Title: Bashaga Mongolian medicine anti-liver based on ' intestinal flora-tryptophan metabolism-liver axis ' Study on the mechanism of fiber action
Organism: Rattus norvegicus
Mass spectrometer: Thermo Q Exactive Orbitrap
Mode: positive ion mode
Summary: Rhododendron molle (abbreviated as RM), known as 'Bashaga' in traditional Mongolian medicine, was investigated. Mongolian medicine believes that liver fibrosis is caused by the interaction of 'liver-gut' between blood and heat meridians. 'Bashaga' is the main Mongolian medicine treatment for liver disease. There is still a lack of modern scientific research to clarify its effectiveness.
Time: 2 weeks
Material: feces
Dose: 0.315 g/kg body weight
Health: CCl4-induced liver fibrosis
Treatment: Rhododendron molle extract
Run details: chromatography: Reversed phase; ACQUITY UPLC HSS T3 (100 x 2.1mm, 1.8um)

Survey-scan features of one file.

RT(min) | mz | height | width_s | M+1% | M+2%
6.60 | 411.2891 | 7.2e5 | 11 | - | -
6.60 | 448.3247 | 5.7e5 | 17 | - | -
6.60 | 281.2950 | 4.4e5 | 11 | - | -
6.60 | 184.0030 | 2.9e5 | 48 | - | -
6.60 | 403.2476 | 2.8e5 | 11 | - | -
6.60 | 151.0754 | 2.0e5 | 15 | - | -
6.63 | 399.3256 | 1.2e6 | 11 | - | -
6.63 | 409.3099 | 9.6e5 | 11 | 27 | -
6.63 | 295.1903 | 8.9e5 | 9 | - | -
6.63 | 449.3258 | 6.6e5 | 11 | - | -
6.63 | 488.3733 | 6.5e5 | 9 | 39 | -
6.63 | 417.3363 | 6.0e5 | 11 | - | -
6.63 | 340.3208 | 4.1e5 | 9 | - | -
6.63 | 115.9644 | 3.6e5 | 82 | - | -
6.63 | 407.2945 | 3.3e5 | 11 | - | -
6.63 | 242.2840 | 2.6e5 | 26 | - | -
6.63 | 332.1980 | 2.4e5 | 9 | - | -
6.63 | 700.4100 | 2.4e5 | 28 | - | -
6.63 | 336.2224 | 2.2e5 | 20 | - | -
6.63 | 426.3081 | 2.1e5 | 71 | - | -
6.63 | 523.3615 | 2.0e5 | 15 | - | -
6.63 | 635.3607 | 1.9e5 | 11 | - | -
6.67 | 385.3101 | 2.9e5 | 13 | - | -
6.70 | 405.3110 | 1.8e6 | 13 | 25 | -
6.70 | 542.3168 | 1.0e6 | 13 | 22 | -
6.70 | 399.2892 | 8.7e5 | 11 | 35 | -
6.70 | 325.2735 | 5.7e5 | 9 | - | -
6.70 | 445.2776 | 5.6e5 | 11 | - | -
6.70 | 445.3567 | 5.0e5 | 13 | - | -
6.70 | 476.3730 | 4.0e5 | 9 | - | -
6.70 | 225.1483 | 2.7e5 | 13 | - | -
6.70 | 774.4105 | 2.5e5 | 15 | - | -
6.70 | 267.2316 | 2.5e5 | 22 | - | -
6.70 | 387.2521 | 2.4e5 | 26 | - | -
6.70 | 307.2630 | 2.1e5 | 24 | - | -
6.70 | 547.2710 | 2.0e5 | 9 | - | -
6.74 | 300.2894 | 2.0e6 | 11 | 17 | -
6.74 | 367.2993 | 1.3e6 | 13 | 28 | -
6.74 | 461.3636 | 7.6e5 | 13 | 46 | -
6.74 | 452.2769 | 6.7e5 | 11 | 32 | -
6.74 | 251.1640 | 6.5e5 | 9 | - | -
6.74 | 358.3312 | 5.7e5 | 11 | - | -
6.74 | 377.3198 | 5.6e5 | 9 | - | -
6.74 | 356.3520 | 4.5e5 | 13 | - | -
6.74 | 462.2587 | 4.3e5 | 20 | - | -
6.74 | 110.5221 | 3.2e5 | 33 | - | -
6.74 | 303.1952 | 2.6e5 | 9 | - | -
6.78 | 473.3259 | 2.5e6 | 20 | 32 | -
6.78 | 374.2769 | 2.2e6 | 15 | 15 | -
6.78 | 310.3102 | 2.0e6 | 9 | 25 | -
6.78 | 135.0805 | 1.7e6 | 9 | - | -
6.78 | 177.1638 | 1.7e6 | 13 | 17 | -
6.78 | 385.3427 | 1.6e6 | 9 | 26 | -
6.78 | 284.2946 | 1.5e6 | 11 | 22 | -
6.78 | 413.3411 | 1.2e6 | 11 | 30 | -
6.78 | 105.0339 | 8.6e5 | 9 | - | -
6.78 | 247.1692 | 8.1e5 | 9 | - | -
6.78 | 235.1328 | 7.4e5 | 13 | - | -
6.78 | 233.1535 | 7.3e5 | 11 | - | -
6.78 | 408.3109 | 6.5e5 | 9 | - | -
6.78 | 395.3308 | 5.7e5 | 13 | 29 | -
6.78 | 495.3080 | 4.5e5 | 17 | - | -
6.78 | 231.1378 | 4.0e5 | 9 | - | -
6.78 | 219.1378 | 3.7e5 | 11 | - | -
6.78 | 494.3242 | 3.7e5 | 11 | 46 | -
6.78 | 612.3222 | 3.0e5 | 22 | - | -
6.78 | 402.3449 | 2.6e5 | 31 | - | -
6.78 | 185.1325 | 2.3e5 | 9 | - | -
6.78 | 181.0647 | 2.3e5 | 9 | - | -
6.78 | 327.2527 | 2.2e5 | 11 | - | -
6.81 | 335.2191 | 1.3e6 | 11 | - | -
6.81 | 463.3415 | 7.0e5 | 15 | - | -
6.81 | 468.2593 | 4.1e5 | 11 | - | -
6.81 | 473.2888 | 3.8e5 | 11 | - | -
6.81 | 231.1744 | 3.5e5 | 26 | - | -
6.81 | 343.2629 | 3.3e5 | 15 | - | -
6.81 | 417.2998 | 3.3e5 | 15 | - | -
6.81 | 631.3585 | 3.0e5 | 49 | - | -
6.81 | 433.2948 | 2.6e5 | 26 | - | -
6.81 | 112.5199 | 2.5e5 | 26 | - | -
6.81 | 367.2461 | 2.2e5 | 28 | - | -
6.85 | 326.3779 | 1.9e6 | 9 | - | -
6.85 | 407.3302 | 1.7e6 | 17 | 33 | -
6.85 | 249.1847 | 9.3e5 | 9 | - | -
6.85 | 514.3168 | 9.2e5 | 11 | - | -
6.85 | 411.2892 | 8.2e5 | 11 | - | -
6.85 | 311.6980 | 6.1e5 | 11 | - | -
6.85 | 353.2473 | 4.5e5 | 11 | - | -
6.85 | 429.3730 | 2.6e5 | 11 | - | -
6.85 | 661.4308 | 2.2e5 | 24 | - | -
6.89 | 444.3685 | 9.1e5 | 9 | - | -
6.89 | 230.0634 | 8.8e5 | 9 | - | -
6.89 | 516.4411 | 4.8e5 | 9 | - | -
6.89 | 419.3518 | 3.5e5 | 11 | - | -
6.89 | 599.3924 | 2.9e5 | 9 | - | -
6.92 | 478.2927 | 1.2e6 | 9 | - | -
6.92 | 387.3256 | 1.2e6 | 9 | 32 | -
6.92 | 369.3151 | 6.4e5 | 9 | - | -
6.92 | 493.2806 | 6.4e5 | 9 | - | -
6.92 | 200.2278 | 3.9e5 | 59 | - | -
